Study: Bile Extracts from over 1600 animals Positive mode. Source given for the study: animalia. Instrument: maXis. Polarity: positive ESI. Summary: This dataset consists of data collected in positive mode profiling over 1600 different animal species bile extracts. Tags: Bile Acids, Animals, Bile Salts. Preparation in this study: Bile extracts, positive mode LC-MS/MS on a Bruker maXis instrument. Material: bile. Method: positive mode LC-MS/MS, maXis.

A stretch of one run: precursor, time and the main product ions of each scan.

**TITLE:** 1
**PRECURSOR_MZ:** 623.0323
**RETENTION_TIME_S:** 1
peak_mz | Rel. Int.
623.0311 | 100
559.0109 | 6
558.0153 | 29
541.0124 | 14
540.0063 | 94
478.9814 | 5
477.9887 | 41
475.9923 | 24
455.9862 | 21
415.9741 | 14
413.9784 | 14
393.9715 | 23
353.9560 | 6
351.9596 | 8
333.9492 | 6
331.9541 | 11
289.9410 | 8
287.9512 | 6
//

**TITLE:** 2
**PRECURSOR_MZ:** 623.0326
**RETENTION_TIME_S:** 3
peak_mz | Rel. Int.
623.0324 | 99
558.0179 | 33
541.0078 | 14
540.0057 | 100
478.9833 | 6
477.9911 | 39
475.9904 | 25
457.9865 | 6
455.9887 | 20
415.9700 | 14
413.9747 | 14
393.9703 | 23
353.9611 | 5
351.9628 | 9
331.9539 | 9
291.9376 | 5
289.9443 | 9
287.9478 | 5
//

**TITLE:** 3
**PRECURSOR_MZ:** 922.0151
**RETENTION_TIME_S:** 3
peak_mz | Rel. Int.
922.0060 | 100
677.8315 | 3
//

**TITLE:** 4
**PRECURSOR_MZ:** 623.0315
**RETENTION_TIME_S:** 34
peak_mz | Rel. Int.
623.0334 | 91
558.0189 | 33
541.0145 | 12
540.0060 | 100
477.9902 | 37
475.9920 | 24
457.9843 | 7
455.9868 | 18
416.9606 | 5
415.9715 | 15
413.9778 | 19
393.9709 | 19
351.9550 | 9
331.9499 | 12
289.9445 | 8
287.9475 | 5
269.9357 | 5
125.9927 | 5
//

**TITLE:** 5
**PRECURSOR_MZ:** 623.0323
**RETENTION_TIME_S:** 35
peak_mz | Rel. Int.
623.0330 | 79
558.0181 | 37
541.0106 | 14
540.0057 | 100
478.9899 | 5
477.9882 | 37
475.9938 | 24
457.9854 | 7
455.9850 | 19
415.9714 | 14
413.9789 | 16
393.9701 | 24
353.9581 | 5
351.9594 | 12
331.9527 | 16
289.9441 | 8
269.9387 | 5
125.9929 | 6
//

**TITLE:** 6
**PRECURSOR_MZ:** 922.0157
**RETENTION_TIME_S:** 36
peak_mz | Rel. Int.
922.0092 | 100
606.1190 | 3
570.0323 | 3
331.0451 | 3
104.1094 | 4
//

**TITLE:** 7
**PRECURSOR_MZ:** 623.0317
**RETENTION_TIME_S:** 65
peak_mz | Rel. Int.
623.0327 | 97
559.0178 | 4
558.0185 | 31
541.0060 | 12
540.0062 | 100
478.9857 | 6
477.9897 | 38
475.9933 | 21
457.9779 | 6
455.9884 | 18
415.9763 | 14
413.9763 | 14
393.9695 | 22
353.9605 | 6
351.9576 | 9
331.9510 | 9
291.9375 | 5
289.9431 | 8
//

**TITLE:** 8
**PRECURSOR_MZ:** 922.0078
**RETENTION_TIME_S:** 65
peak_mz | Rel. Int.
922.0169 | 100
678.8449 | 3
576.1367 | 2
438.9525 | 3
186.9891 | 3
//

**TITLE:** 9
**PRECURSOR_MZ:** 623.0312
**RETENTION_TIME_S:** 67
peak_mz | Rel. Int.
623.0306 | 95
559.0162 | 5
558.0197 | 33
541.0114 | 10
540.0046 | 100
477.9906 | 35
475.9939 | 21
457.9845 | 6
455.9865 | 18
415.9724 | 15
413.9770 | 14
393.9705 | 23
353.9523 | 5
351.9588 | 6
349.9655 | 5
331.9536 | 12
291.9384 | 5
289.9445 | 8
//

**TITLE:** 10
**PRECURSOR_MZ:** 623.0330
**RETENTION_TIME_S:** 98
peak_mz | Rel. Int.
623.0317 | 97
559.0219 | 6
558.0167 | 36
541.0083 | 11
540.0063 | 100
477.9893 | 45
475.9922 | 26
457.9854 | 6
455.9886 | 20
415.9709 | 15
413.9758 | 15
393.9706 | 24
353.9603 | 6
351.9591 | 7
331.9510 | 11
329.9587 | 5
290.9295 | 5
289.9433 | 6
//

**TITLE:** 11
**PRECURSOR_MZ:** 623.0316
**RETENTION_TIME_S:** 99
peak_mz | Rel. Int.
623.0322 | 99
559.0197 | 6
558.0178 | 36
541.0100 | 13
540.0071 | 100
478.9868 | 6
477.9896 | 40
475.9937 | 28
457.9798 | 7
455.9883 | 23
415.9702 | 13
413.9763 | 19
393.9708 | 23
351.9576 | 9
331.9551 | 13
291.9397 | 5
289.9460 | 8
269.9396 | 7
//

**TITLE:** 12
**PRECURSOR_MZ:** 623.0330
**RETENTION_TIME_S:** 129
peak_mz | Rel. Int.
623.0309 | 93
558.0168 | 36
541.0103 | 18
540.0065 | 100
477.9885 | 38
475.9939 | 24
457.9803 | 7
455.9874 | 20
415.9761 | 15
413.9802 | 15
393.9698 | 24
351.9583 | 9
333.9510 | 5
331.9522 | 12
329.9588 | 5
290.9290 | 5
289.9445 | 5
269.9362 | 6
//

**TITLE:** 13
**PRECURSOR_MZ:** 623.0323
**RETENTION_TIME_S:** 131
peak_mz | Rel. Int.
623.0312 | 100
559.0176 | 5
558.0169 | 35
541.0114 | 13
540.0052 | 95
478.9882 | 5
477.9883 | 41
475.9931 | 24
457.9825 | 8
455.9878 | 20
415.9720 | 12
413.9766 | 12
395.9700 | 4
393.9704 | 25
351.9594 | 10
331.9531 | 12
291.9381 | 4
289.9436 | 7
//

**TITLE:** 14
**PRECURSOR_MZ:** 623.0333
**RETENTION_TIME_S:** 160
peak_mz | Rel. Int.
623.0317 | 100
559.0269 | 6
558.0175 | 30
541.0055 | 17
540.0062 | 95
477.9900 | 40
475.9922 | 22
457.9850 | 7
455.9870 | 20
415.9738 | 15
413.9758 | 14
393.9716 | 23
373.9651 | 6
351.9615 | 9
333.9476 | 5
331.9554 | 14
329.9561 | 5
289.9435 | 8
//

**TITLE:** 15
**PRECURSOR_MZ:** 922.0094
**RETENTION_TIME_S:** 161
peak_mz | Rel. Int.
922.0143 | 75
303.0670 | 4
302.0742 | 19
301.0730 | 100
301.0174 | 16
//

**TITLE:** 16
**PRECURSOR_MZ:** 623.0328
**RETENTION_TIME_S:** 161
peak_mz | Rel. Int.
623.0338 | 87
558.0210 | 32
540.9987 | 9
540.0063 | 100
477.9870 | 36
475.9940 | 20
457.9828 | 6
455.9844 | 16
415.9720 | 15
413.9749 | 17
393.9691 | 25
353.9563 | 5
351.9632 | 8
331.9553 | 12
329.9536 | 5
311.9496 | 5
289.9449 | 8
269.9371 | 6
//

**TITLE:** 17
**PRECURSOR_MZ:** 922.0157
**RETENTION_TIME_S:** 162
peak_mz | Rel. Int.
922.0209 | 100
789.9962 | 5
646.1038 | 3
302.0751 | 7
301.0711 | 67
300.9987 | 4
//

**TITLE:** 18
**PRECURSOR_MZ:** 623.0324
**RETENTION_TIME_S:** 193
peak_mz | Rel. Int.
623.0320 | 89
559.0195 | 5
558.0159 | 35
541.0102 | 12
540.0053 | 100
477.9884 | 38
475.9930 | 22
457.9822 | 7
455.9856 | 19
415.9727 | 17
413.9765 | 16
393.9705 | 19
373.9615 | 5
353.9513 | 5
351.9610 | 10
333.9510 | 5
331.9521 | 10
289.9434 | 8
//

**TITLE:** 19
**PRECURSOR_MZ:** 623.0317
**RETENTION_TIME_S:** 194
peak_mz | Rel. Int.
623.0311 | 92
558.0144 | 32
541.0051 | 13
540.0058 | 100
478.9881 | 6
477.9905 | 41
475.9926 | 23
457.9836 | 7
455.9890 | 19
415.9716 | 14
413.9758 | 19
393.9717 | 24
353.9540 | 6
351.9583 | 11
331.9532 | 14
291.9362 | 6
289.9446 | 7
269.9397 | 5
//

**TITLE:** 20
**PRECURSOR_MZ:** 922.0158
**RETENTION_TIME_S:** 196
peak_mz | Rel. Int.
922.0110 | 100
806.6882 | 3
759.1418 | 3
617.2640 | 3
579.5645 | 3
567.6077 | 3
564.9675 | 3
452.1536 | 3
304.1930 | 4
301.1176 | 3
251.0526 | 4
220.9997 | 3
//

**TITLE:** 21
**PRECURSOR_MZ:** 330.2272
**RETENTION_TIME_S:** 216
peak_mz | Rel. Int.
330.2290 | 27
257.0559 | 8
255.2130 | 6
252.0518 | 8
251.0620 | 8
199.0977 | 7
190.0902 | 6
175.0767 | 9
154.0775 | 6
153.0685 | 13
144.0998 | 6
127.1124 | 15
110.1017 | 6
109.0987 | 100
//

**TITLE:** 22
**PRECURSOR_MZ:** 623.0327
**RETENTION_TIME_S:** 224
peak_mz | Rel. Int.
623.0317 | 81
559.0162 | 6
558.0175 | 29
541.0042 | 11
540.0053 | 100
478.9825 | 5
477.9887 | 36
475.9944 | 25
457.9820 | 8
455.9860 | 23
415.9720 | 15
413.9759 | 14
395.9660 | 7
393.9698 | 24
353.9520 | 5
351.9566 | 9
331.9551 | 13
289.9445 | 8
//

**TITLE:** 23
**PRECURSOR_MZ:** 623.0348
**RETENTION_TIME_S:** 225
peak_mz | Rel. Int.
623.0317 | 77
558.0173 | 31
541.0085 | 10
540.0046 | 100
477.9910 | 35
475.9930 | 22
457.9848 | 5
455.9855 | 16
415.9743 | 14
413.9730 | 13
395.9630 | 5
393.9679 | 20
373.9654 | 6
351.9625 | 9
331.9535 | 13
289.9430 | 10
287.9485 | 5
125.9929 | 5
//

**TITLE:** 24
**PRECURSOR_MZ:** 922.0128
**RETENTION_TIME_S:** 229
peak_mz | Rel. Int.
922.0153 | 100
790.0054 | 5
677.9261 | 3
600.1221 | 3
578.6591 | 3
574.2149 | 3
547.0668 | 3
526.2458 | 3
371.1234 | 3
356.1886 | 3
329.0596 | 3
271.0812 | 3
265.1604 | 4
247.0556 | 4
//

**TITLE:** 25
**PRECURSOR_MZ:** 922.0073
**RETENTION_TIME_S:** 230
peak_mz | Rel. Int.
922.0181 | 100
789.9922 | 5
570.1988 | 3
560.1174 | 3
557.7057 | 4
513.1525 | 3
463.0778 | 3
460.2387 | 4
413.1826 | 4
411.1422 | 3
197.1650 | 4
185.0337 | 4
//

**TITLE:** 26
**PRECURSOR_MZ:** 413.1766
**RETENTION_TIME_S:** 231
peak_mz | Rel. Int.
397.1927 | 7
339.2187 | 6
331.2141 | 7
313.2007 | 7
303.1441 | 6
299.2377 | 6
290.1151 | 7
289.1154 | 6
254.0562 | 6
238.1469 | 18
237.1450 | 100
237.1098 | 14
237.0425 | 7
235.1215 | 14
231.1406 | 6
209.1193 | 9
190.1256 | 7
184.0705 | 7
//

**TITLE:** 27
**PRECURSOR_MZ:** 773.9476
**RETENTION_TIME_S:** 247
peak_mz | Rel. Int.
516.2971 | 11
499.2904 | 9
498.2863 | 31
481.2800 | 13
480.2763 | 42
464.2677 | 9
463.2687 | 31
462.2652 | 100
337.2507 | 15
//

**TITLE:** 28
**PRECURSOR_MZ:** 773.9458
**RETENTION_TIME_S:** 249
peak_mz | Rel. Int.
516.2972 | 11
499.2906 | 9
498.2871 | 28
481.2801 | 13
480.2766 | 42
464.2678 | 9
463.2693 | 31
462.2658 | 100
338.2538 | 4
337.2509 | 15
//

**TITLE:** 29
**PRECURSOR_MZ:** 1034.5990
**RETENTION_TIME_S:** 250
peak_mz | Rel. Int.
1032.5966 | 5
1031.5952 | 7
517.3005 | 4
516.2974 | 13
499.2896 | 11
498.2870 | 33
482.2772 | 5
481.2796 | 16
480.2761 | 49
464.2675 | 10
463.2693 | 32
462.2659 | 100
337.2513 | 12
//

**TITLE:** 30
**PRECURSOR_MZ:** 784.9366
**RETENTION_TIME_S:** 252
peak_mz | Rel. Int.
540.2850 | 10
539.2839 | 29
538.2786 | 100
521.2745 | 6
520.2714 | 23
516.2964 | 7
502.2600 | 11
499.2881 | 5
498.2880 | 22
481.2812 | 12
480.2780 | 37
464.2682 | 7
463.2675 | 24
462.2675 | 87
413.2638 | 9
338.2574 | 5
337.2502 | 18
//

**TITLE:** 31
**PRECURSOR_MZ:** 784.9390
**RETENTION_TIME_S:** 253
peak_mz | Rel. Int.
540.2813 | 10
539.2834 | 35
538.2795 | 100
521.2717 | 7
520.2687 | 23
516.2991 | 7
502.2604 | 8
499.2918 | 7
498.2892 | 26
481.2795 | 14
480.2758 | 42
464.2678 | 10
463.2711 | 28
462.2654 | 96
413.2609 | 8
395.2512 | 5
337.2491 | 14
184.0717 | 5
//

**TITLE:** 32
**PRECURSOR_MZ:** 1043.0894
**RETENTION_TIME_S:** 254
peak_mz | Rel. Int.
1033.5929 | 12
1032.5957 | 27
1031.5931 | 49
540.2830 | 8
539.2818 | 29
538.2800 | 100
520.2764 | 7
517.2973 | 12
516.2988 | 43
500.2899 | 6
499.2931 | 19
498.2882 | 65
482.2781 | 7
481.2803 | 18
480.2771 | 53
464.2727 | 7
463.2704 | 18
462.2672 | 62
//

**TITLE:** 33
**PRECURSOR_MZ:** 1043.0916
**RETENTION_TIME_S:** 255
peak_mz | Rel. Int.
1033.5962 | 14
1032.6036 | 24
1031.5995 | 44
540.2789 | 10
539.2854 | 29
538.2809 | 100
520.2722 | 6
517.3044 | 14
516.3007 | 39
500.2885 | 7
499.2919 | 19
498.2876 | 70
482.2748 | 7
481.2788 | 17
480.2789 | 57
464.2696 | 6
463.2679 | 18
462.2658 | 62
//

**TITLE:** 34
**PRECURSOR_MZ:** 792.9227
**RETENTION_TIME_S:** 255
peak_mz | Rel. Int.
560.2668 | 6
554.2455 | 5
539.2848 | 9
538.2802 | 37
520.2703 | 8
518.2255 | 5
516.2944 | 5
500.2106 | 10
499.2917 | 7
498.2885 | 16
481.2821 | 8
480.2775 | 36
464.2704 | 6
463.2709 | 28
462.2659 | 100
338.2469 | 5
337.2518 | 19
319.2426 | 5
//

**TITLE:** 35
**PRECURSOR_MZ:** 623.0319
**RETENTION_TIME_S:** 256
peak_mz | Rel. Int.
623.0320 | 96
558.0172 | 32
541.0085 | 11
540.0064 | 100
478.9860 | 5
477.9884 | 38
475.9937 | 23
457.9854 | 7
455.9881 | 20
415.9717 | 15
413.9759 | 16
393.9701 | 23
353.9562 | 5
351.9584 | 8
331.9546 | 12
289.9434 | 7
287.9483 | 5
269.9377 | 5
//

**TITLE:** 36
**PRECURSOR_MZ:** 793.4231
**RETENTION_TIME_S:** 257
peak_mz | Rel. Int.
560.2530 | 8
554.2556 | 8
540.2736 | 5
539.2879 | 11
538.2772 | 42
520.2733 | 13
516.3013 | 8
501.2160 | 6
500.2122 | 8
498.2890 | 16
481.2814 | 13
480.2761 | 36
464.2675 | 8
463.2696 | 33
462.2653 | 100
413.2606 | 5
338.2472 | 6
337.2534 | 20
//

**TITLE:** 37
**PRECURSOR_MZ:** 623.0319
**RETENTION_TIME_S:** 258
peak_mz | Rel. Int.
623.0306 | 90
559.0211 | 5
558.0160 | 33
541.0055 | 11
540.0059 | 100
478.9874 | 5
477.9888 | 39
475.9927 | 28
457.9869 | 8
455.9865 | 20
415.9712 | 14
413.9767 | 16
393.9709 | 25
353.9563 | 6
351.9609 | 9
331.9529 | 13
291.9390 | 5
289.9437 | 8
//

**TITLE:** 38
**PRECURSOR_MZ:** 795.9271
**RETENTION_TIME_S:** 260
peak_mz | Rel. Int.
561.2759 | 9
560.2620 | 19
554.2459 | 9
540.2844 | 11
539.2812 | 17
538.2796 | 100
521.2767 | 8
520.2652 | 23
502.2352 | 8
500.2031 | 10
499.2954 | 9
498.2836 | 21
481.2856 | 12
480.2797 | 19
464.2666 | 9
463.2705 | 27
462.2637 | 97
337.2560 | 22
//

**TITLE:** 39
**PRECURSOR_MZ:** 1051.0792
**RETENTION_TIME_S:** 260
peak_mz | Rel. Int.
1032.5928 | 5
1031.5889 | 11
539.2896 | 20
538.3531 | 13
538.2804 | 100
538.1678 | 6
537.3524 | 38
537.2717 | 6
520.2646 | 7
519.3432 | 11
517.3060 | 9
516.2963 | 20
499.2898 | 7
498.2903 | 22
480.2776 | 23
463.2786 | 6
463.2484 | 5
462.2671 | 27
//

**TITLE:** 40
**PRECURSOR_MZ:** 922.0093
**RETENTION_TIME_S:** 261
peak_mz | Rel. Int.
922.0125 | 100
791.0200 | 3
789.9876 | 4
560.2896 | 4
538.2767 | 6
526.1794 | 4
499.2914 | 6
498.2849 | 4
483.2628 | 4
480.2761 | 7
463.2708 | 15
463.2020 | 4
462.2665 | 31
462.1884 | 4
338.2412 | 6
337.2572 | 10
260.1007 | 5
227.1304 | 3
//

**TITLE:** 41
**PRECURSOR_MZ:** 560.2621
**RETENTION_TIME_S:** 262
peak_mz | Rel. Int.
560.2620 | 100
558.2253 | 4
557.2736 | 2
555.2585 | 3
554.2469 | 7
525.2104 | 2
524.2441 | 5
522.2369 | 4
506.2131 | 4
414.2556 | 3
413.2614 | 3
338.2617 | 6
337.2493 | 5
319.2350 | 3
208.0588 | 3
201.1656 | 4
169.0609 | 2
166.0545 | 3
//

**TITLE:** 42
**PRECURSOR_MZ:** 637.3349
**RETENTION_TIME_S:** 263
peak_mz | Rel. Int.
583.3048 | 15
565.2972 | 27
430.3092 | 17
429.2997 | 44
412.2893 | 25
411.2885 | 100
355.2561 | 13
338.2504 | 17
337.2490 | 95
320.2486 | 36
319.2404 | 92
295.2413 | 14
247.0580 | 44
211.1456 | 21
209.1322 | 14
173.0182 | 23
155.0110 | 18
129.0568 | 19
//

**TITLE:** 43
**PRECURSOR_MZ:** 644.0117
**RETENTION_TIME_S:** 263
peak_mz | Rel. Int.
644.0167 | 13
572.2422 | 10
572.1897 | 8
572.1246 | 6
556.2543 | 6
555.2474 | 36
555.1633 | 7
554.2408 | 100
528.2438 | 4
527.2673 | 5
526.2374 | 6
462.2566 | 5
383.1603 | 4
337.0012 | 4
334.9945 | 15
315.1661 | 4
215.9695 | 4
184.0665 | 5
//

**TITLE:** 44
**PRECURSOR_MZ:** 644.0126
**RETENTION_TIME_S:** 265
peak_mz | Rel. Int.
644.0052 | 13
573.2524 | 15
572.2640 | 10
572.2358 | 6
557.2569 | 5
556.2354 | 5
555.2441 | 36
554.2449 | 100
554.1213 | 6
527.2517 | 5
526.2581 | 7
448.3201 | 5
415.2203 | 8
258.1042 | 5
222.0727 | 6
167.0532 | 7
124.0506 | 5
109.0780 | 5
//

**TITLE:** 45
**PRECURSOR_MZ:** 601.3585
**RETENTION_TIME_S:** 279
peak_mz | Rel. Int.
548.3288 | 9
547.3242 | 23
529.3130 | 11
356.2677 | 10
355.2582 | 27
338.2544 | 23
337.2514 | 100
320.2400 | 10
319.2413 | 30
295.2052 | 12
255.1733 | 9
227.1805 | 9
227.1440 | 18
213.1633 | 8
209.1315 | 13
199.1465 | 11
193.0719 | 11
133.0499 | 8
//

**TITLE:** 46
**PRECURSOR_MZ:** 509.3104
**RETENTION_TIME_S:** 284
peak_mz | Rel. Int.
474.3007 | 29
473.2857 | 100
338.2502 | 30
337.2526 | 87
320.2415 | 18
319.2455 | 44
295.2407 | 18
295.2025 | 19
241.1616 | 14
228.1443 | 14
227.1780 | 25
227.1407 | 27
213.1668 | 25
211.1505 | 36
199.1429 | 19
197.1298 | 17
184.0751 | 15
145.0997 | 17
//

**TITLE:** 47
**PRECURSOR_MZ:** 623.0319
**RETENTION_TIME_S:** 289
peak_mz | Rel. Int.
623.0315 | 100
558.0172 | 40
541.0082 | 10
540.0073 | 93
478.9837 | 5
477.9882 | 41
475.9935 | 22
455.9863 | 22
415.9708 | 14
413.9707 | 14
393.9716 | 20
353.9540 | 7
351.9577 | 7
331.9572 | 12
291.9373 | 5
289.9406 | 7
287.9463 | 5
125.9890 | 5
//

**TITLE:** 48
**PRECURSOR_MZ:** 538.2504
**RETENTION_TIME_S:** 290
peak_mz | Rel. Int.
538.2515 | 100
521.2492 | 8
520.2598 | 31
520.2280 | 24
520.1771 | 6
502.2990 | 15
502.2277 | 16
484.2592 | 15
413.2715 | 15
395.2697 | 6
377.2901 | 8
349.2850 | 6
337.2506 | 18
267.2081 | 5
227.1481 | 8
213.1534 | 5
184.0773 | 39
148.0046 | 21
//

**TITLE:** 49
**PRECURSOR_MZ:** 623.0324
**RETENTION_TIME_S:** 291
peak_mz | Rel. Int.
623.0341 | 91
558.0176 | 32
541.0117 | 10
540.0052 | 100
478.9911 | 7
477.9893 | 46
475.9928 | 25
457.9812 | 7
455.9896 | 25
415.9724 | 16
413.9779 | 18
395.9639 | 5
393.9709 | 20
353.9554 | 6
351.9623 | 10
331.9526 | 10
290.9250 | 6
289.9456 | 9
//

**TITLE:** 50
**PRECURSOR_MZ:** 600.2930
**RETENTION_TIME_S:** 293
peak_mz | Rel. Int.
600.2942 | 100
598.2964 | 58
597.2891 | 59
597.2290 | 15
596.3075 | 12
596.2620 | 12
596.2318 | 10
580.2745 | 8
566.2988 | 13
562.2916 | 8
548.2794 | 7
546.2465 | 12
527.3061 | 12
486.2381 | 9
337.2445 | 7
168.0847 | 8
159.1062 | 16
147.9982 | 23
//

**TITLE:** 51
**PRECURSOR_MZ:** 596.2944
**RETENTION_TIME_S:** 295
peak_mz | Rel. Int.
596.2919 | 100
594.2756 | 41
594.1821 | 6
593.3145 | 5
579.2731 | 3
579.2336 | 2
578.2910 | 8
576.2532 | 5
563.3152 | 2
558.2544 | 3
544.2983 | 3
542.2459 | 3
540.2552 | 2
527.3102 | 2
526.2633 | 2
518.2019 | 3
464.2642 | 2
147.9983 | 4
//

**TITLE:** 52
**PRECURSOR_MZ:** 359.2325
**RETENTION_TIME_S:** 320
peak_mz | Rel. Int.
359.2318 | 50
327.2007 | 4
286.1992 | 18
285.1944 | 100
234.0945 | 8
233.0902 | 49
173.0722 | 29
160.0626 | 10
146.0571 | 9
//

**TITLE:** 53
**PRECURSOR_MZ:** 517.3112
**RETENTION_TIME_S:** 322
peak_mz | Rel. Int.
517.3124 | 100
462.2632 | 1
449.2879 | 2
441.3024 | 1
433.2829 | 1
432.2788 | 8
431.2762 | 26
414.2642 | 1
413.2651 | 4
338.2595 | 1
337.2495 | 3
319.2383 | 2
227.1335 | 1
199.1448 | 1
//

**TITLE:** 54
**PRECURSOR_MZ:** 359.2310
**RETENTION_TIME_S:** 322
peak_mz | Rel. Int.
359.2329 | 46
286.1999 | 18
285.1953 | 100
234.0987 | 5
233.0910 | 60
173.0723 | 25
160.0628 | 15
146.0596 | 8
//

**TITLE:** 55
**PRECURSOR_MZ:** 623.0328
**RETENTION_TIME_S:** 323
peak_mz | Rel. Int.
623.0344 | 99
558.0188 | 39
541.0113 | 15
540.0063 | 100
533.2775 | 11
478.9871 | 8
477.9899 | 54
475.9952 | 27
455.9879 | 20
415.9753 | 18
413.9795 | 14
395.9691 | 5
393.9695 | 28
391.9746 | 5
353.9565 | 5
351.9587 | 12
331.9539 | 15
289.9400 | 10
//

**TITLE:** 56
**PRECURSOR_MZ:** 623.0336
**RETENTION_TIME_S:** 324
peak_mz | Rel. Int.
623.0309 | 91
559.0145 | 9
558.0179 | 40
541.0113 | 12
540.0065 | 100
478.9913 | 7
477.9901 | 39
475.9918 | 29
455.9899 | 26
415.9723 | 12
413.9784 | 16
393.9703 | 32
351.9584 | 11
333.9494 | 7
331.9547 | 16
329.9545 | 6
289.9459 | 10
125.9916 | 7
//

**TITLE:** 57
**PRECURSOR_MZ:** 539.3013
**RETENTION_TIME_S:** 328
peak_mz | Rel. Int.
539.2964 | 9
477.3538 | 6
461.3406 | 6
460.3470 | 24
459.3426 | 100
453.2589 | 5
442.3394 | 7
441.3341 | 21
184.0718 | 65
184.0383 | 5
147.9976 | 4
//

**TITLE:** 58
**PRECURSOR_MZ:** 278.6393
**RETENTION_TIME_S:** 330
peak_mz | Rel. Int.
246.9741 | 10
240.1001 | 10
228.9754 | 21
219.1763 | 18
216.9750 | 16
191.0900 | 10
191.0662 | 9
190.9642 | 15
184.0725 | 100
181.0230 | 12
167.0215 | 22
161.0930 | 8
149.0138 | 24
133.0988 | 8
125.0007 | 8
112.9907 | 12
105.0673 | 11
104.1065 | 31
//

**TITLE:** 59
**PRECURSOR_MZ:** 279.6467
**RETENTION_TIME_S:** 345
peak_mz | Rel. Int.
258.0413 | 10
246.9838 | 8
240.0980 | 16
228.9793 | 14
216.9765 | 23
210.9663 | 6
198.9687 | 9
190.9603 | 14
185.0741 | 5
184.0750 | 100
181.0235 | 7
172.9528 | 5
167.0233 | 6
165.0594 | 5
149.0127 | 17
131.0024 | 7
112.9928 | 11
104.1069 | 24
//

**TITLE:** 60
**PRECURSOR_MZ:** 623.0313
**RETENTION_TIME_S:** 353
peak_mz | Rel. Int.
623.0300 | 81
558.0139 | 34
541.0123 | 11
540.0082 | 100
478.9813 | 7
477.9850 | 37
475.9924 | 17
455.9880 | 19
415.9726 | 14
413.9769 | 16
395.9659 | 5
393.9673 | 20
351.9588 | 7
331.9514 | 15
329.9535 | 4
290.9198 | 4
289.9469 | 6
125.9921 | 7
//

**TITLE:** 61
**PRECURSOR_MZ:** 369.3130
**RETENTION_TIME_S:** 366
peak_mz | Rel. Int.
351.3061 | 62
339.2695 | 47
295.2415 | 63
243.2165 | 58
237.1760 | 54
235.1649 | 44
203.1782 | 43
187.1399 | 66
184.0710 | 43
175.1492 | 47
173.1225 | 53
161.1324 | 64
149.1237 | 50
147.1032 | 61
145.0951 | 44
133.0986 | 100
131.0853 | 67
121.1006 | 72
//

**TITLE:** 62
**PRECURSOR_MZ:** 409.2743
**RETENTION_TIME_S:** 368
peak_mz | Rel. Int.
407.2271 | 5
350.2062 | 6
345.2561 | 4
339.1843 | 6
337.1964 | 19
335.1957 | 5
319.1939 | 6
312.1902 | 4
294.1798 | 11
262.1481 | 6
184.0715 | 100
184.0366 | 8
143.0051 | 6
125.0083 | 6
114.0671 | 5
105.0723 | 4
97.1033 | 4
//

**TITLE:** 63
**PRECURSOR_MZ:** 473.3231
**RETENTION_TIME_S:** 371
peak_mz | Rel. Int.
473.3209 | 100
471.3574 | 3
471.3140 | 4
470.3268 | 4
429.3034 | 3
337.1974 | 6
313.2084 | 3
273.1543 | 3
264.2590 | 4
239.1327 | 3
184.0709 | 16
184.0399 | 4
175.0874 | 3
164.0249 | 3
156.1460 | 3
156.0835 | 3
134.1063 | 3
104.1085 | 4
//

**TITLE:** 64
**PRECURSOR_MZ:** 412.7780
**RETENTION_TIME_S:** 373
peak_mz | Rel. Int.
397.3057 | 20
359.2453 | 8
355.2062 | 16
341.1961 | 7
340.2308 | 7
339.2130 | 23
338.2128 | 21
337.2001 | 100
319.1987 | 12
245.0510 | 8
216.9869 | 8
213.1650 | 8
187.1519 | 11
184.0737 | 28
163.0161 | 14
159.1172 | 7
125.0012 | 7
109.1012 | 6
//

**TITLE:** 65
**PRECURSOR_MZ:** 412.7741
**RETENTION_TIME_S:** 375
peak_mz | Rel. Int.
397.3013 | 7
360.2232 | 8
359.2390 | 12
355.2190 | 7
355.1818 | 5
341.2210 | 6
338.2035 | 12
337.2038 | 100
337.1138 | 12
335.1795 | 5
320.1973 | 6
319.1986 | 18
258.0430 | 8
216.9693 | 5
184.0762 | 28
181.0198 | 6
163.0178 | 11
159.1168 | 6
//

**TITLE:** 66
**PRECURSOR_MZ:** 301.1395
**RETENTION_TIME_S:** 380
peak_mz | Rel. Int.
301.1407 | 100
289.0900 | 8
281.0543 | 6
271.0837 | 23
246.0706 | 8
245.0732 | 7
241.2126 | 6
225.0338 | 7
202.0083 | 7
184.0733 | 12
170.0820 | 5
167.0559 | 8
165.0447 | 5
159.1190 | 8
154.9373 | 6
149.9722 | 6
145.0219 | 5
137.0442 | 6
//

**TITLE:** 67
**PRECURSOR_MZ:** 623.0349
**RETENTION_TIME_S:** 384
peak_mz | Rel. Int.
623.0306 | 91
558.0130 | 31
541.0058 | 13
540.0059 | 100
477.9891 | 39
475.9920 | 30
457.9843 | 8
455.9877 | 25
415.9731 | 18
413.9708 | 17
395.9504 | 6
393.9699 | 25
353.9601 | 6
351.9532 | 8
349.9679 | 7
331.9548 | 13
287.9478 | 7
184.0742 | 32
//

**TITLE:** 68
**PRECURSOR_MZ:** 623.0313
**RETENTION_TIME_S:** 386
peak_mz | Rel. Int.
623.0329 | 86
558.0190 | 30
541.0113 | 12
540.0067 | 100
477.9870 | 36
475.9906 | 17
457.9841 | 8
455.9820 | 15
415.9718 | 18
413.9741 | 13
393.9654 | 16
353.9584 | 6
351.9569 | 8
331.9522 | 9
290.9230 | 6
289.9382 | 9
269.9350 | 5
184.0729 | 34
//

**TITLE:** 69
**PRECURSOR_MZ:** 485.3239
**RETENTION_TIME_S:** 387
peak_mz | Rel. Int.
485.3213 | 100
412.3124 | 6
341.3040 | 8
213.1645 | 5
184.0698 | 27
172.1076 | 4
114.0212 | 5
112.9911 | 5
//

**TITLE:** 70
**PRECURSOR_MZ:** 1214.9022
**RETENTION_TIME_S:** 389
peak_mz | Rel. Int.
810.6002 | 20
809.5828 | 54
809.4303 | 6
808.5809 | 100
808.4260 | 8
808.3310 | 7
806.5607 | 5
782.5694 | 10
751.5070 | 4
750.5500 | 5
750.5109 | 6
750.4568 | 6
749.5045 | 24
625.5076 | 8
546.3608 | 5
184.0707 | 8
146.9786 | 6
//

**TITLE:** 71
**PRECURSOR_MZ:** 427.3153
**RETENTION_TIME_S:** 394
peak_mz | Rel. Int.
412.3317 | 20
411.3325 | 54
411.3055 | 57
397.2704 | 20
395.2912 | 22
379.2773 | 20
343.1938 | 27
227.1823 | 20
215.1793 | 31
214.1645 | 23
213.1629 | 42
187.1506 | 25
184.0739 | 100
159.1111 | 23
157.1072 | 25
147.1205 | 43
145.1030 | 37
105.0699 | 28
//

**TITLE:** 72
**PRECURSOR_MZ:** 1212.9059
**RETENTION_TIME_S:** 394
peak_mz | Rel. Int.
810.5933 | 17
809.5848 | 46
808.5817 | 100
807.5826 | 5
782.5552 | 4
750.5113 | 10
749.5070 | 14
625.5085 | 7
184.0716 | 9
146.9819 | 6
//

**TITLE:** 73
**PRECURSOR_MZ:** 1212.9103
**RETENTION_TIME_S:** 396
peak_mz | Rel. Int.
810.5898 | 18
810.5112 | 7
809.5865 | 54
808.5827 | 100
806.5729 | 9
783.5732 | 13
782.6068 | 6
782.5585 | 8
750.5158 | 8
750.4833 | 5
749.5056 | 29
749.4161 | 6
724.5050 | 6
626.4947 | 5
625.5062 | 12
184.0747 | 17
146.9852 | 7
104.1102 | 5
//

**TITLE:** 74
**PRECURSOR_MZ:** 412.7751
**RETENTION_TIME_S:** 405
peak_mz | Rel. Int.
382.2693 | 4
360.2162 | 5
359.2561 | 10
355.2094 | 15
341.2437 | 5
339.2141 | 6
338.2051 | 21
337.2039 | 100
335.1675 | 7
319.1969 | 15
317.1767 | 7
203.1849 | 5
184.0762 | 9
163.0148 | 22
125.0007 | 17
//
